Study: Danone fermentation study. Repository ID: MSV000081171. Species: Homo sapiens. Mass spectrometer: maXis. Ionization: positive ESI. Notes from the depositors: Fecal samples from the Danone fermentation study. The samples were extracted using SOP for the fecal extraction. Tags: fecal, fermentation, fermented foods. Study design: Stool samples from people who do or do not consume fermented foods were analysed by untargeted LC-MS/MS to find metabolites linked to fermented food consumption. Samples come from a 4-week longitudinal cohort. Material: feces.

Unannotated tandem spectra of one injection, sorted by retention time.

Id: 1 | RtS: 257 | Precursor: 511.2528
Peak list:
152.1169 Th, 5
211.0663 Th, 5
247.0847 Th, 7
267.0928 Th, 5
267.1204 Th, 6
285.0975 Th, 5
349.2130 Th, 6
369.1924 Th, 6
393.1811 Th, 4
455.2498 Th, 7
509.2280 Th, 6
509.2742 Th, 20
509.2962 Th, 17
511.2527 Th, 100

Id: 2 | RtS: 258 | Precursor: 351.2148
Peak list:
99.0839 Th, 2
137.0945 Th, 3
193.1185 Th, 2
211.1330 Th, 2
217.1336 Th, 2
229.0790 Th, 2
251.1283 Th, 2
270.1251 Th, 2
271.1569 Th, 2
285.1052 Th, 2
293.1899 Th, 2
299.1642 Th, 3
349.1973 Th, 6
351.2140 Th, 100

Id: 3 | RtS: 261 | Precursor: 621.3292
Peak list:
279.2331 Th, 15
299.1383 Th, 22
337.1059 Th, 22
346.1954 Th, 25
407.2078 Th, 16
464.2231 Th, 44
465.2142 Th, 31
465.2398 Th, 23
466.2286 Th, 29
589.3026 Th, 100
590.3036 Th, 26
619.3179 Th, 31
619.3803 Th, 17
621.3203 Th, 37

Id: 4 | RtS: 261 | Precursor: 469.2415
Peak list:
125.0967 Th, 9
151.1104 Th, 6
180.1037 Th, 9
183.1034 Th, 10
295.1952 Th, 8
395.2609 Th, 7
415.3214 Th, 6
433.2959 Th, 7
435.2361 Th, 10
436.2793 Th, 7
466.2987 Th, 8
467.2344 Th, 27
467.3026 Th, 10
469.2454 Th, 100

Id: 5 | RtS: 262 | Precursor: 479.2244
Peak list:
123.0416 Th, 9
180.0664 Th, 18
191.1086 Th, 16
223.0915 Th, 14
345.1102 Th, 9
353.1933 Th, 12
364.1810 Th, 17
380.2255 Th, 9
445.2611 Th, 9
461.2434 Th, 9
477.2323 Th, 28
477.2724 Th, 20
477.4124 Th, 9
479.2270 Th, 100

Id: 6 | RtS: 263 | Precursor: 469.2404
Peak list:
99.0795 Th, 13
155.0768 Th, 11
167.1121 Th, 11
183.1041 Th, 12
207.1464 Th, 11
224.0940 Th, 15
229.0919 Th, 10
281.1378 Th, 17
283.1756 Th, 10
434.2443 Th, 12
466.2600 Th, 21
467.2278 Th, 20
467.2656 Th, 24
469.2390 Th, 100

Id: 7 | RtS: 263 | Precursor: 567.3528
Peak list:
123.0816 Th, 5
153.0942 Th, 5
168.0782 Th, 5
180.1033 Th, 100
181.1062 Th, 8
261.1183 Th, 5
305.1876 Th, 25
329.1566 Th, 5
337.1112 Th, 5
345.1992 Th, 6
564.3627 Th, 12
565.2994 Th, 26
565.3676 Th, 55
567.3557 Th, 26

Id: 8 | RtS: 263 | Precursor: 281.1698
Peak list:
81.0714 Th, 6
147.0723 Th, 6
160.1221 Th, 5
167.0620 Th, 6
177.0923 Th, 8
199.1257 Th, 6
211.0802 Th, 12
215.0328 Th, 7
219.1711 Th, 7
258.9128 Th, 13
261.1246 Th, 6
262.1858 Th, 6
263.1678 Th, 11
281.1717 Th, 100

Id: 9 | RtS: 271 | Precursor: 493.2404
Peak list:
165.0899 Th, 7
205.1248 Th, 3
249.1084 Th, 8
277.2150 Th, 4
305.1367 Th, 4
305.1653 Th, 4
327.1973 Th, 3
431.2323 Th, 4
473.2477 Th, 4
477.3043 Th, 4
486.2385 Th, 3
491.2890 Th, 13
491.3344 Th, 8
493.2409 Th, 100

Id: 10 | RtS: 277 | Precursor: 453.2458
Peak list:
127.0781 Th, 12
173.1006 Th, 16
191.1042 Th, 8
209.1187 Th, 12
237.1584 Th, 9
267.1380 Th, 12
306.1250 Th, 9
423.8695 Th, 8
433.2571 Th, 9
437.2603 Th, 9
437.3308 Th, 8
451.1821 Th, 13
451.2596 Th, 26
453.2482 Th, 100

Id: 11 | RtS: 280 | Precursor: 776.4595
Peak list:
151.0751 Th, 8
180.1031 Th, 94
181.1054 Th, 12
253.0525 Th, 7
303.1721 Th, 16
305.1893 Th, 12
332.1855 Th, 12
359.1986 Th, 49
365.1574 Th, 8
392.1913 Th, 7
470.2735 Th, 9
484.2807 Th, 100
485.2851 Th, 32
615.3544 Th, 9

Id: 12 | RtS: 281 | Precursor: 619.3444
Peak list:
148.0726 Th, 25
202.0833 Th, 35
227.1257 Th, 28
307.1911 Th, 43
315.1647 Th, 55
316.1729 Th, 16
327.1720 Th, 26
337.1023 Th, 19
415.2504 Th, 15
431.2328 Th, 17
599.3544 Th, 18
617.3379 Th, 31
617.3818 Th, 30
619.3535 Th, 100

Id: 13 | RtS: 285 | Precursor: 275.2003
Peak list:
106.0876 Th, 10
107.0505 Th, 9
107.0844 Th, 16
121.1029 Th, 14
123.1142 Th, 11
128.1162 Th, 13
145.1060 Th, 13
161.1358 Th, 11
200.0516 Th, 10
203.1804 Th, 17
221.1896 Th, 14
224.1228 Th, 32
240.2090 Th, 11
275.2025 Th, 100

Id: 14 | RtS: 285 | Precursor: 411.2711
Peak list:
83.0885 Th, 10
131.0866 Th, 13
155.0957 Th, 8
197.1173 Th, 11
277.2089 Th, 12
288.1151 Th, 8
294.2399 Th, 13
297.2620 Th, 11
370.0748 Th, 9
374.1964 Th, 9
375.3104 Th, 38
409.2010 Th, 9
409.2570 Th, 88
411.2720 Th, 100

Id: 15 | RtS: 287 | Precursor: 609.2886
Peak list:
227.1235 Th, 19
277.1408 Th, 12
279.2322 Th, 16
285.1325 Th, 11
335.1873 Th, 10
337.1035 Th, 11
365.1368 Th, 15
435.1828 Th, 16
435.2129 Th, 12
591.3744 Th, 14
606.3421 Th, 12
607.3008 Th, 47
607.3547 Th, 42
609.2919 Th, 100

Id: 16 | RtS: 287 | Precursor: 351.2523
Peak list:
81.0705 Th, 10
95.0847 Th, 10
99.0824 Th, 18
105.0694 Th, 14
121.1007 Th, 12
133.1000 Th, 15
165.1269 Th, 12
207.0767 Th, 9
259.2042 Th, 17
277.2176 Th, 9
291.1986 Th, 12
333.3036 Th, 10
349.1932 Th, 17
351.2523 Th, 100

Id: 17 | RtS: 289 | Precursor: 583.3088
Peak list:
121.0991 Th, 6
133.0999 Th, 6
235.1383 Th, 7
245.1202 Th, 5
277.1830 Th, 6
291.1953 Th, 6
337.1089 Th, 9
409.2233 Th, 7
438.2573 Th, 6
563.3964 Th, 6
565.3373 Th, 7
580.3522 Th, 22
581.3147 Th, 37
583.3081 Th, 100

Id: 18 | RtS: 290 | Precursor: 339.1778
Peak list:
125.0960 Th, 2
137.0959 Th, 2
151.1091 Th, 2
211.0952 Th, 10
299.3689 Th, 2
336.9932 Th, 2
337.1042 Th, 100
337.2384 Th, 3
339.1783 Th, 31

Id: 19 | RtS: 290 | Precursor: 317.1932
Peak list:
97.1016 Th, 6
105.0320 Th, 11
125.0954 Th, 5
133.1042 Th, 4
136.0871 Th, 2
149.0595 Th, 100
150.0636 Th, 10
171.1046 Th, 7
179.0718 Th, 4
189.1108 Th, 33
190.1161 Th, 2
261.1892 Th, 2
263.2335 Th, 3
300.1721 Th, 3

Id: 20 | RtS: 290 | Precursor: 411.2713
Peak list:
98.9830 Th, 5
133.0868 Th, 6
135.0793 Th, 9
151.0683 Th, 6
155.0110 Th, 9
195.1222 Th, 9
261.0379 Th, 7
331.2253 Th, 6
375.3116 Th, 11
376.3164 Th, 8
393.2291 Th, 7
393.3182 Th, 6
409.2552 Th, 85
411.2722 Th, 100

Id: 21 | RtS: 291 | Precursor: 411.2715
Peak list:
93.0731 Th, 6
119.0836 Th, 6
125.0606 Th, 7
173.0168 Th, 7
229.0515 Th, 7
231.0882 Th, 7
249.1912 Th, 7
293.2057 Th, 8
373.2323 Th, 7
375.3107 Th, 11
376.3164 Th, 9
409.2121 Th, 9
409.2588 Th, 100
411.2742 Th, 60

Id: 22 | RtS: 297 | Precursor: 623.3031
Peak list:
209.0774 Th, 6
249.1126 Th, 3
307.1916 Th, 4
309.1681 Th, 3
309.2004 Th, 5
335.2228 Th, 4
337.1047 Th, 6
337.2027 Th, 4
337.2335 Th, 5
435.1994 Th, 11
437.2113 Th, 7
621.3338 Th, 11
621.4180 Th, 19
623.3046 Th, 100

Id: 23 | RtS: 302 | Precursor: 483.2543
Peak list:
123.0833 Th, 20
123.1192 Th, 28
188.1144 Th, 21
189.1126 Th, 37
277.2153 Th, 30
299.1378 Th, 32
343.0432 Th, 22
343.1265 Th, 31
445.3225 Th, 24
467.2020 Th, 42
480.3487 Th, 27
481.2648 Th, 31
481.3036 Th, 25
483.2475 Th, 100

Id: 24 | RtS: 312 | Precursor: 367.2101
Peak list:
121.1012 Th, 3
193.1230 Th, 3
249.1482 Th, 5
267.1779 Th, 3
291.1993 Th, 6
305.2080 Th, 3
321.0705 Th, 3
349.2285 Th, 3
351.2103 Th, 3
365.0635 Th, 4
365.1367 Th, 100
365.1857 Th, 7
365.2326 Th, 41
367.2085 Th, 69

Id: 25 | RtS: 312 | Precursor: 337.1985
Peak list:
121.1008 Th, 3
124.9857 Th, 3
137.0962 Th, 4
139.0521 Th, 5
159.1066 Th, 3
207.1431 Th, 3
229.1471 Th, 3
257.1324 Th, 4
263.0791 Th, 3
300.2640 Th, 3
305.1891 Th, 3
319.1888 Th, 4
335.2207 Th, 100
337.1999 Th, 17

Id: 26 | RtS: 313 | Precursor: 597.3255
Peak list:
253.1426 Th, 4
337.1005 Th, 4
345.1819 Th, 7
353.1938 Th, 3
369.2006 Th, 4
427.2209 Th, 4
470.1660 Th, 3
577.3651 Th, 3
580.8372 Th, 4
594.3309 Th, 6
594.3757 Th, 5
595.3216 Th, 20
595.4082 Th, 5
597.3229 Th, 100

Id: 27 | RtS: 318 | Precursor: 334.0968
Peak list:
105.0335 Th, 8
149.0596 Th, 100
150.0631 Th, 13
197.0127 Th, 2
215.0238 Th, 3
334.0976 Th, 14

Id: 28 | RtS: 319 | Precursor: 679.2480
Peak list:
183.1026 Th, 3
337.1051 Th, 61
338.1049 Th, 12
363.1717 Th, 4
363.2137 Th, 5
365.1354 Th, 100
365.1889 Th, 6
365.2334 Th, 8
366.1401 Th, 26
367.1379 Th, 7
367.2074 Th, 10
676.3875 Th, 5
677.3852 Th, 7
677.4326 Th, 7

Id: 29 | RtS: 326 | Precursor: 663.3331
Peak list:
233.0806 Th, 8
247.0812 Th, 6
249.1110 Th, 10
335.2161 Th, 10
337.1063 Th, 83
337.2355 Th, 36
338.1091 Th, 9
349.1974 Th, 36
351.2105 Th, 9
475.2299 Th, 11
476.2314 Th, 8
660.4101 Th, 5
661.3852 Th, 17
663.3343 Th, 100

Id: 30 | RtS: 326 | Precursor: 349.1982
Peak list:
106.0755 Th, 7
121.0296 Th, 11
123.1217 Th, 6
149.0600 Th, 23
165.0558 Th, 15
224.1372 Th, 8
227.1204 Th, 9
276.1159 Th, 8
303.2661 Th, 6
331.1925 Th, 8
331.2785 Th, 6
334.1263 Th, 6
340.2077 Th, 6
349.1957 Th, 100

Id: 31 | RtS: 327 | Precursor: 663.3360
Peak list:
233.0756 Th, 12
281.2529 Th, 10
299.2600 Th, 9
335.2114 Th, 9
337.1037 Th, 100
337.2329 Th, 37
338.1119 Th, 9
338.2370 Th, 12
349.1967 Th, 28
351.2141 Th, 11
373.2287 Th, 13
660.4066 Th, 12
661.3975 Th, 21
663.3343 Th, 47

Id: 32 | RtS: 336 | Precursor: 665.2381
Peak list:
242.2933 Th, 5
335.2064 Th, 6
337.1063 Th, 82
337.2389 Th, 9
338.1044 Th, 25
349.2013 Th, 7
351.1208 Th, 100
351.2197 Th, 7
352.1253 Th, 28
371.2186 Th, 5
662.3980 Th, 6
663.2953 Th, 6
663.3756 Th, 18
663.4382 Th, 18

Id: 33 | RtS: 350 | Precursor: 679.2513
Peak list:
335.2081 Th, 3
337.0510 Th, 2
337.1049 Th, 100
337.2406 Th, 2
338.1078 Th, 21
339.1078 Th, 3
363.2206 Th, 2
365.0755 Th, 3
365.1367 Th, 85
366.1393 Th, 16
367.1488 Th, 2
677.3351 Th, 3
677.3968 Th, 4
677.4390 Th, 3

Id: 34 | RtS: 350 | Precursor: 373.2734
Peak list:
97.0642 Th, 10
109.0646 Th, 17
121.1039 Th, 4
123.0816 Th, 4
177.1270 Th, 4
255.2402 Th, 3
279.2120 Th, 4
279.2274 Th, 4
337.2481 Th, 4
353.2715 Th, 11
355.2664 Th, 9
371.1557 Th, 4
371.2576 Th, 6
373.2764 Th, 100

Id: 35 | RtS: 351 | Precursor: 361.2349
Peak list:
97.0624 Th, 3
105.0340 Th, 16
106.0357 Th, 5
125.1295 Th, 2
149.0899 Th, 3
163.0754 Th, 100
164.0773 Th, 13
165.0512 Th, 3
190.0944 Th, 3
278.8689 Th, 3
341.2121 Th, 4
342.3296 Th, 3
343.1555 Th, 3
361.2356 Th, 77

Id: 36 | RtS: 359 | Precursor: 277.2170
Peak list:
79.0533 Th, 14
81.0335 Th, 15
83.0856 Th, 11
93.0696 Th, 23
95.0859 Th, 10
107.0863 Th, 10
125.0959 Th, 9
147.1169 Th, 13
149.1358 Th, 10
151.1111 Th, 33
165.1270 Th, 12
231.2119 Th, 10
249.2215 Th, 9
277.2186 Th, 100

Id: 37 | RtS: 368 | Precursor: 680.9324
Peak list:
89.0590 Th, 22
121.0660 Th, 10
133.0853 Th, 26
177.1127 Th, 19
247.2063 Th, 14
337.1041 Th, 20
365.1380 Th, 37
366.1395 Th, 14
672.4235 Th, 12
672.9241 Th, 17
677.4290 Th, 19
678.4532 Th, 29
678.9575 Th, 24
680.9313 Th, 100

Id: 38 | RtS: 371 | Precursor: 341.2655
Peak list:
92.0945 Th, 1
105.0320 Th, 5
121.1017 Th, 1
159.1067 Th, 1
163.0766 Th, 21
164.0780 Th, 2
169.1193 Th, 1
295.1274 Th, 1
295.2361 Th, 2
301.1304 Th, 1
339.1105 Th, 3
339.2032 Th, 1
339.2523 Th, 2
341.2662 Th, 100

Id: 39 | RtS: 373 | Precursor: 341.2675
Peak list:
105.0343 Th, 5
112.1269 Th, 1
135.1150 Th, 1
163.0774 Th, 13
164.0873 Th, 1
164.1568 Th, 1
186.1889 Th, 1
277.2156 Th, 1
296.2164 Th, 1
323.2211 Th, 1
323.2652 Th, 2
339.1119 Th, 2
339.2514 Th, 2
341.2681 Th, 100

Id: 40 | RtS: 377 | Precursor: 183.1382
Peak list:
113.0577 Th, 9
113.9648 Th, 9
121.1011 Th, 4
127.0770 Th, 11
159.9726 Th, 6
161.9720 Th, 14
183.1395 Th, 100

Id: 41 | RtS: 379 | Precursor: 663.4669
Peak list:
124.9968 Th, 2
133.0857 Th, 3
181.1254 Th, 2
184.0735 Th, 29
257.1987 Th, 2
337.1094 Th, 3
353.1933 Th, 2
365.1374 Th, 18
365.2722 Th, 3
366.1387 Th, 6
399.9294 Th, 2
661.3126 Th, 2
661.4507 Th, 21
663.4651 Th, 100

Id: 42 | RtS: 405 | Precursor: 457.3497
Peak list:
133.0849 Th, 2
175.1104 Th, 3
187.1476 Th, 3
189.1675 Th, 3
207.1737 Th, 10
208.1807 Th, 3
229.1568 Th, 8
230.1631 Th, 2
233.1521 Th, 5
247.1693 Th, 2
399.3087 Th, 2
437.3460 Th, 4
455.3494 Th, 23
457.3477 Th, 100

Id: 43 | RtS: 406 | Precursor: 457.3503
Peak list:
119.0840 Th, 3
187.1158 Th, 2
207.1742 Th, 12
215.1460 Th, 3
229.1586 Th, 10
233.1537 Th, 8
243.1763 Th, 2
247.1663 Th, 3
419.3315 Th, 2
437.3438 Th, 5
438.3553 Th, 3
441.3304 Th, 3
455.3528 Th, 38
457.3483 Th, 100

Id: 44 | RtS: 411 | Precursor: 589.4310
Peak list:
81.0701 Th, 1
159.1194 Th, 1
259.1483 Th, 1
363.1960 Th, 1
383.3918 Th, 1
409.3522 Th, 2
427.3560 Th, 1
569.3397 Th, 1
573.4353 Th, 1
574.0670 Th, 1
578.8970 Th, 1
586.4793 Th, 2
587.4006 Th, 2
589.4286 Th, 100

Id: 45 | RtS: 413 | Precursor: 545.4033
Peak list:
129.0578 Th, 1
133.0905 Th, 1
141.0505 Th, 1
227.1222 Th, 1
245.1418 Th, 2
267.1236 Th, 2
329.2086 Th, 1
507.0140 Th, 1
507.3068 Th, 1
507.3931 Th, 1
525.3755 Th, 2
537.3560 Th, 2
543.3897 Th, 2
545.4030 Th, 100

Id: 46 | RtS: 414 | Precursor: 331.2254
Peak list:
85.1048 Th, 7
89.0575 Th, 21
97.1010 Th, 7
99.0438 Th, 6
99.1177 Th, 18
109.0789 Th, 6
125.1383 Th, 7
149.0604 Th, 88
151.0968 Th, 27
251.2441 Th, 6
280.1799 Th, 8
283.2656 Th, 9
284.2678 Th, 6
331.2239 Th, 100

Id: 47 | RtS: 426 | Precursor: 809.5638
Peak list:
89.0586 Th, 5
337.1027 Th, 13
338.1097 Th, 7
349.2715 Th, 6
383.3099 Th, 5
385.2619 Th, 6
433.2935 Th, 6
483.3467 Th, 5
484.3416 Th, 8
495.3345 Th, 5
805.5696 Th, 8
806.5280 Th, 7
807.5118 Th, 7
809.5635 Th, 100

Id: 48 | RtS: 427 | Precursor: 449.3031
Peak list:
90.0607 Th, 2
147.0973 Th, 2
176.1275 Th, 3
281.2422 Th, 3
293.2834 Th, 2
333.2101 Th, 2
387.3416 Th, 3
410.3697 Th, 2
431.3568 Th, 2
433.3527 Th, 3
435.3684 Th, 3
447.3091 Th, 7
447.3625 Th, 3
449.3025 Th, 100

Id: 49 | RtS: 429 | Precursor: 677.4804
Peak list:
133.0881 Th, 1
145.0930 Th, 1
227.1275 Th, 1
337.1053 Th, 5
338.1044 Th, 2
363.2552 Th, 2
365.1365 Th, 14
366.1391 Th, 3
367.1479 Th, 1
674.5378 Th, 3
675.3860 Th, 2
675.4210 Th, 2
675.4550 Th, 2
677.4814 Th, 100

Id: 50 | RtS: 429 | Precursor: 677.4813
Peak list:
85.0983 Th, 1
177.1076 Th, 1
317.2725 Th, 1
337.1067 Th, 8
338.1063 Th, 2
349.2697 Th, 5
365.1346 Th, 13
366.1378 Th, 3
659.4597 Th, 2
673.5154 Th, 2
674.5338 Th, 2
675.3970 Th, 2
675.4720 Th, 4
677.4808 Th, 100

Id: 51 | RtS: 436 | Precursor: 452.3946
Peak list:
89.0581 Th, 19
133.0856 Th, 15
201.1614 Th, 9
203.1798 Th, 10
239.1451 Th, 17
305.2476 Th, 10
389.3465 Th, 19
393.3531 Th, 11
399.3326 Th, 10
417.3349 Th, 32
418.3409 Th, 11
432.3464 Th, 11
435.3618 Th, 100
436.3673 Th, 27

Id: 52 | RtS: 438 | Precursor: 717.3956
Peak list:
337.1054 Th, 100
338.1060 Th, 22
403.2834 Th, 12
404.2911 Th, 2
715.4366 Th, 5
715.4891 Th, 7

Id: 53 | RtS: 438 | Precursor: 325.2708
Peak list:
97.0626 Th, 6
99.1193 Th, 4
122.8823 Th, 6
125.1249 Th, 5
141.0899 Th, 4
175.1482 Th, 4
197.0065 Th, 4
207.1787 Th, 4
251.2319 Th, 4
277.1146 Th, 7
277.2117 Th, 4
282.2475 Th, 4
323.1460 Th, 4
325.2682 Th, 100

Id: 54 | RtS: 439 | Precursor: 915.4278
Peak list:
247.9368 Th, 5
259.0361 Th, 4
315.0966 Th, 13
371.1328 Th, 3
453.3531 Th, 4
527.2397 Th, 11
601.2360 Th, 4
601.3118 Th, 100
602.3144 Th, 29
603.3223 Th, 4
677.9818 Th, 8
790.0000 Th, 7
912.5940 Th, 5
913.6061 Th, 5

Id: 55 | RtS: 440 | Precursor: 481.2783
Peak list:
85.1011 Th, 40
120.0890 Th, 38
125.0959 Th, 44
147.1199 Th, 43
159.1138 Th, 64
197.1965 Th, 40
373.7298 Th, 46
425.2276 Th, 41
443.3609 Th, 86
444.3513 Th, 57
461.3668 Th, 100
464.3627 Th, 46
478.3923 Th, 40
479.3890 Th, 55

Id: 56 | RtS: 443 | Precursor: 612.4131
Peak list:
99.0805 Th, 11
101.0691 Th, 12
293.2177 Th, 8
295.1882 Th, 9
299.2645 Th, 14
317.1765 Th, 9
337.1005 Th, 7
439.3535 Th, 7
575.4645 Th, 14
609.3926 Th, 8
609.4464 Th, 12
609.4969 Th, 7
610.4283 Th, 13
612.4156 Th, 100

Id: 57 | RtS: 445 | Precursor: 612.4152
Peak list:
81.0739 Th, 6
117.0912 Th, 9
144.9998 Th, 6
157.1238 Th, 5
215.1434 Th, 10
244.1662 Th, 7
317.1683 Th, 8
331.2062 Th, 8
334.2419 Th, 6
609.4302 Th, 9
609.9186 Th, 8
610.4302 Th, 6
610.4881 Th, 6
612.4125 Th, 100

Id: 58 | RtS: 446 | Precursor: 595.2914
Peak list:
81.0694 Th, 12
99.0045 Th, 15
137.1299 Th, 13
175.1329 Th, 22
293.1048 Th, 15
294.1318 Th, 13
345.1782 Th, 12
445.1956 Th, 18
535.2767 Th, 18
592.4255 Th, 12
593.2788 Th, 100
593.3983 Th, 17
593.4667 Th, 20
595.2930 Th, 93

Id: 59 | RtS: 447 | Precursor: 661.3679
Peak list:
119.0875 Th, 8
121.0978 Th, 10
241.1924 Th, 8
261.1117 Th, 9
293.1528 Th, 8
322.8908 Th, 8
337.1058 Th, 100
338.1045 Th, 30
339.0711 Th, 11
347.2595 Th, 55
348.2427 Th, 9
502.4315 Th, 11
658.4496 Th, 17
659.4628 Th, 18

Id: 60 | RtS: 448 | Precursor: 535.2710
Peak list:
233.1245 Th, 2
419.2391 Th, 2
447.2147 Th, 6
448.2699 Th, 3
461.2274 Th, 3
463.2819 Th, 2
476.2578 Th, 6
477.2615 Th, 2
507.2782 Th, 2
509.2991 Th, 2
520.2479 Th, 2
532.3609 Th, 4
533.3793 Th, 10
535.2728 Th, 100
